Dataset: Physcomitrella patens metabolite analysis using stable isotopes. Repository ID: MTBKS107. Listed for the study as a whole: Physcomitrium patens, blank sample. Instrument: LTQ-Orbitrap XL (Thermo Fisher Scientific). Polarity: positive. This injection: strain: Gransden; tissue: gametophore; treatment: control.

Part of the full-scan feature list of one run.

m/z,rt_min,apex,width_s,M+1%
481.229,19.32,2.1e4,10,-
410.292,19.32,2.1e4,8,-
160.133,19.37,4.0e4,10,-
385.317,19.37,3.0e4,10,-
411.092,19.41,6.9e4,10,-
446.129,19.41,4.9e4,10,17
384.186,19.41,2.4e4,10,-
429.103,19.41,2.4e4,10,-
377.146,19.41,1.9e4,10,-
338.145,19.41,1.8e4,13,-
249.061,19.41,1.7e4,22,-
102.091,19.45,8.2e4,153,-
548.161,19.45,2.9e4,13,-
783.067,19.45,2.8e4,13,37
620.209,19.45,2.6e4,13,20
970.116,19.45,2.0e4,10,46
885.335,19.45,1.5e4,31,44
199.988,19.49,1.2e5,15,-
111.020,19.49,7.5e4,12,-
274.238,19.49,5.5e4,10,-
507.692,19.49,3.3e4,12,37
408.177,19.49,2.3e4,15,19
362.207,19.49,2.2e4,13,-
230.985,19.49,1.4e4,58,-
443.170,19.54,1.1e5,10,38
112.018,19.54,2.7e4,12,-
440.040,19.54,2.6e4,7,-
410.166,19.54,2.5e4,14,17
390.140,19.54,2.3e4,12,-
375.129,19.54,2.1e4,12,-
450.187,19.54,1.9e4,12,-
373.113,19.54,1.7e4,12,-
187.960,19.54,1.4e4,12,-
333.097,19.58,1.4e5,12,18
394.180,19.58,7.5e4,14,14
369.118,19.58,6.4e4,12,19
351.107,19.58,5.7e4,12,18
387.129,19.58,1.9e4,17,-
441.048,19.58,1.6e4,9,-
409.110,19.58,1.3e4,9,-
273.212,19.61,9.2e4,11,-
273.209,19.61,9.0e4,11,-
273.224,19.61,8.4e4,11,15
273.226,19.61,6.7e4,9,19
273.228,19.61,4.9e4,13,-
273.197,19.61,2.8e4,9,-
273.238,19.61,2.5e4,13,25
273.195,19.61,2.3e4,11,-
245.186,19.61,1.9e4,9,-
273.200,19.61,1.8e4,13,-
378.202,19.65,1.1e5,9,13
432.280,19.65,7.7e4,9,15
119.107,19.65,5.7e4,154,5
545.427,19.65,4.7e4,9,25
463.182,19.65,4.2e4,11,22
415.254,19.65,1.6e4,9,-
158.003,19.68,1.4e5,11,-
273.222,19.68,5.4e4,18,23
436.172,19.68,3.6e4,11,16
273.203,19.68,3.3e4,11,-
273.231,19.68,3.1e4,11,-
333.686,19.68,2.0e4,9,-
260.258,19.68,1.5e4,16,-
383.164,19.72,2.0e4,9,-
337.212,19.72,1.8e4,9,-
259.202,19.76,9.6e4,11,11
513.124,19.80,1.0e5,10,26
574.270,19.80,2.7e4,12,23
557.244,19.80,1.9e4,19,-
413.755,19.80,1.9e4,10,37
395.191,19.80,1.7e4,12,-
585.054,19.80,1.6e4,10,-
377.087,19.80,1.5e4,12,-
171.149,19.84,1.2e5,23,-
102.091,19.84,6.4e4,10,-
159.084,19.84,1.9e4,92,-
448.145,19.88,4.5e4,12,-
538.213,19.88,3.4e4,13,20
561.218,19.92,2.1e4,20,51
310.132,19.92,1.7e4,10,-
299.076,19.97,8.2e4,13,12
149.045,19.97,5.7e4,32,-
413.108,19.97,5.3e4,10,17
462.187,19.97,4.9e4,10,24
163.039,19.97,4.5e4,13,-
250.051,19.97,2.3e4,32,-
190.071,19.97,1.7e4,23,-
472.208,19.97,1.7e4,7,-
306.999,19.97,1.6e4,51,-
294.097,19.97,1.5e4,10,-
450.342,19.97,1.3e4,13,-
102.091,20.01,8.5e4,20,-
412.181,20.01,3.3e4,12,18
822.246,20.01,2.6e4,15,32
377.144,20.01,1.8e4,24,21
249.061,20.05,3.9e4,12,-
363.165,20.05,3.0e4,10,-
398.202,20.05,2.3e4,10,-
381.176,20.05,2.0e4,12,-
147.044,20.09,1.4e5,10,10
